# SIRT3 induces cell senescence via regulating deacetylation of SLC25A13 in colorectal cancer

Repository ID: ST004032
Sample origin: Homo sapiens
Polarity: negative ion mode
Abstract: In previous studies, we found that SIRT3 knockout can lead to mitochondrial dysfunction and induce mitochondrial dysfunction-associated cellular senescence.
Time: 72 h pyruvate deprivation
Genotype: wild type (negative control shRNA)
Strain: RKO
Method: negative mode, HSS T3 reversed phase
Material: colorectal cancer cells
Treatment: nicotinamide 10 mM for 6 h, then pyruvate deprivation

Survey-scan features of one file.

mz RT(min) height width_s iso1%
570.275 11.63 1.8e5 25 -
580.284 11.64 1.1e6 6 32
584.227 11.64 8.0e5 6 35
550.186 11.64 4.7e5 5 -
271.190 11.64 4.2e5 4 -
529.289 11.64 4.1e5 5 -
979.598 11.64 3.1e5 4 -
328.211 11.64 2.7e5 4 -
812.537 11.64 2.1e5 74 -
720.494 11.64 1.7e5 26 -
822.525 11.64 1.6e5 10 -
582.302 11.66 1.3e6 6 28
816.609 11.66 1.8e5 64 -
819.493 11.66 1.7e5 54 -
526.349 11.67 1.8e6 17 27
474.261 11.67 1.5e6 10 24
562.313 11.67 1.1e6 10 37
136.890 11.67 7.6e5 23 -
467.284 11.67 5.6e5 5 -
135.893 11.67 3.0e5 19 -
734.530 11.67 1.7e5 25 -
195.137 11.69 7.4e5 5 -
586.313 11.69 4.5e5 11 -
314.196 11.69 2.5e5 4 -
118.049 11.69 1.9e5 16 -
239.127 11.71 1.8e6 6 -
478.328 11.71 6.7e5 20 31
814.556 11.71 1.7e5 33 -
480.308 11.72 1.0e6 14 34
592.359 11.72 2.8e5 15 -
91.028 11.72 1.9e5 8 -
538.270 11.72 1.7e5 4 -
273.091 11.74 5.1e5 4 -
746.498 11.74 2.4e5 47 -
943.575 11.75 3.6e5 4 -
764.542 11.75 1.7e5 7 -
518.248 11.77 1.3e6 6 29
550.186 11.77 1.1e6 5 29
313.237 11.77 7.8e5 19 -
632.318 11.77 4.2e5 6 -
483.316 11.77 4.2e5 5 -
253.215 11.77 3.8e5 12 -
96.836 11.77 3.7e5 7 -
819.552 11.77 1.9e5 42 -
105.044 11.77 1.8e5 6 -
524.333 11.79 9.9e5 19 -
414.321 11.79 9.0e5 9 -
438.261 11.79 6.1e5 4 -
550.349 11.79 3.0e5 16 -
534.354 11.79 2.5e5 41 -
269.175 11.79 2.2e5 4 -
234.148 11.79 2.2e5 5 -
846.455 11.79 2.1e5 33 -
865.498 11.79 1.5e5 13 -
266.102 11.80 7.9e5 5 -
311.221 11.80 5.9e5 13 21
215.164 11.80 5.8e5 5 -
243.195 11.80 2.7e5 21 -
430.315 11.80 2.4e5 10 -
196.023 11.80 1.5e5 6 -
134.045 11.82 1.9e6 27 -
322.237 11.82 2.9e5 4 -
337.237 11.82 2.1e5 10 -
259.096 11.84 1.4e6 5 -
286.183 11.84 6.6e5 8 -
656.318 11.84 2.2e5 8 -
606.300 11.85 1.3e6 7 35
610.243 11.85 9.9e5 7 42
1031.628 11.85 8.7e5 5 63
555.303 11.85 3.8e5 9 38
582.338 11.85 2.6e5 5 -
415.324 11.85 1.8e5 7 -
134.579 11.85 1.5e5 4 -
528.286 11.87 9.1e5 7 31
993.592 11.87 3.9e5 4 -
293.160 11.87 2.6e5 4 -
159.028 11.87 1.5e5 9 -
568.263 11.89 3.6e5 6 -
600.201 11.89 3.2e5 4 -
638.237 11.89 2.4e5 7 -
576.339 11.89 1.8e5 6 -
526.312 11.90 1.2e6 7 30
552.365 11.90 5.7e5 30 -
91.028 11.90 2.4e5 12 -
498.318 11.90 2.0e5 6 -
225.148 11.90 1.7e5 5 -
398.264 11.92 2.0e6 5 22
269.211 11.92 1.3e6 12 20
145.050 11.92 9.3e5 21 -
506.323 11.92 5.9e5 13 -
525.336 11.92 3.0e5 17 -
496.303 11.92 2.9e5 17 -
335.221 11.92 1.8e5 17 -
438.260 11.93 5.9e5 5 -
508.339 11.93 2.0e5 10 -
588.328 11.97 9.1e5 6 35
434.266 11.98 6.5e5 6 23
504.308 11.98 1.6e5 12 -
553.368 11.98 1.5e5 18 -
100.932 12.00 1.5e6 31 -
464.276 12.00 1.0e6 6 21
243.195 12.00 4.9e5 6 -
293.211 12.00 3.7e5 6 -
82.039 12.00 1.9e5 26 -
612.328 12.02 9.2e5 7 37
317.211 12.02 4.5e5 6 -
96.055 12.02 1.6e5 22 -
135.049 12.02 1.6e5 32 -
285.206 12.03 3.7e5 9 -
215.164 12.05 2.2e5 4 -
422.228 12.05 1.9e5 6 -
526.313 12.06 1.4e6 7 29
267.195 12.06 2.5e5 9 -
241.180 12.06 2.3e5 8 -
589.332 12.08 2.7e5 6 -
391.284 12.08 2.2e5 4 -
437.289 12.08 2.1e5 4 -
104.023 12.08 1.7e5 15 -
288.880 12.10 2.0e5 4 -
99.924 12.11 1.9e6 7 -
132.922 12.11 1.5e6 8 -
374.138 12.11 3.6e5 6 -
141.018 12.11 1.5e5 17 -
565.332 12.13 5.7e5 6 -
229.179 12.13 1.6e5 12 -
92.289 12.13 1.5e5 25 -
118.925 12.14 7.7e5 8 -
377.271 12.14 3.8e5 72 -
488.078 12.14 3.7e5 6 -
305.247 12.14 2.2e5 7 -
552.329 12.14 2.1e5 8 -
91.028 12.14 1.9e5 9 -
114.932 12.16 1.5e6 20 -
464.276 12.16 1.5e6 6 24
84.949 12.16 1.3e6 9 -
503.296 12.16 3.2e5 13 -
528.271 12.18 3.1e5 21 -
876.503 12.18 2.7e5 19 58
672.494 12.18 2.5e5 14 44
116.922 12.18 1.8e5 10 -
271.227 12.19 9.9e5 10 -
584.318 12.19 8.1e5 4 26
422.266 12.19 7.8e5 5 -
203.938 12.19 2.0e5 20 -
819.493 12.19 1.8e5 10 -
145.050 12.21 1.9e6 17 9
84.949 12.21 1.5e6 17 -
173.924 12.21 5.7e5 14 -
343.226 12.21 3.7e5 6 -
96.958 12.21 2.5e5 8 -
404.149 12.21 2.2e5 5 -
177.076 12.21 1.8e5 24 -
171.945 12.21 1.6e5 24 -
295.226 12.22 1.8e6 5 16
610.333 12.22 5.0e5 5 -
460.282 12.22 2.7e5 12 -
134.045 12.24 1.8e6 10 -
270.206 12.24 2.7e5 4 -
151.038 12.24 1.7e5 95 -
239.066 12.26 3.9e5 4 -
194.972 12.26 2.2e5 30 -
272.230 12.26 2.1e5 11 -
125.927 12.26 1.7e5 21 -
158.045 12.26 1.6e5 27 -
319.226 12.27 1.9e6 4 20
502.292 12.27 1.1e6 7 -
221.153 12.27 8.3e5 3 -
428.315 12.27 2.3e5 5 -
91.028 12.27 1.8e5 25 -
289.067 12.29 1.5e5 17 -
115.914 12.32 1.9e5 18 -
138.029 12.32 1.8e5 45 -
552.328 12.32 1.7e5 11 -
345.242 12.34 2.2e5 7 -
416.337 12.34 2.0e5 4 -
498.353 12.36 5.6e5 4 -
297.242 12.37 2.0e6 5 20
243.195 12.37 1.3e6 4 -
610.334 12.37 1.2e6 6 30
506.323 12.37 9.3e5 13 29
299.258 12.37 9.0e5 6 21
313.237 12.37 6.5e5 6 -
196.024 12.37 3.9e5 21 -
213.014 12.37 3.1e5 15 -
106.035 12.37 1.8e5 9 -
112.021 12.37 1.5e5 14 -
568.323 12.39 1.9e6 5 29
118.925 12.39 5.9e5 7 -
409.200 12.39 5.3e5 5 -
384.159 12.39 4.2e5 7 -
594.393 12.39 4.2e5 5 41
321.242 12.39 4.2e5 5 -
115.914 12.39 3.5e5 7 -
552.201 12.39 2.5e5 7 -
394.331 12.40 2.7e5 5 -
371.151 12.40 2.2e5 6 -
172.096 12.40 2.1e5 68 -
277.143 12.42 8.3e5 5 -
255.232 12.42 5.1e5 6 -
528.307 12.42 2.9e5 12 40
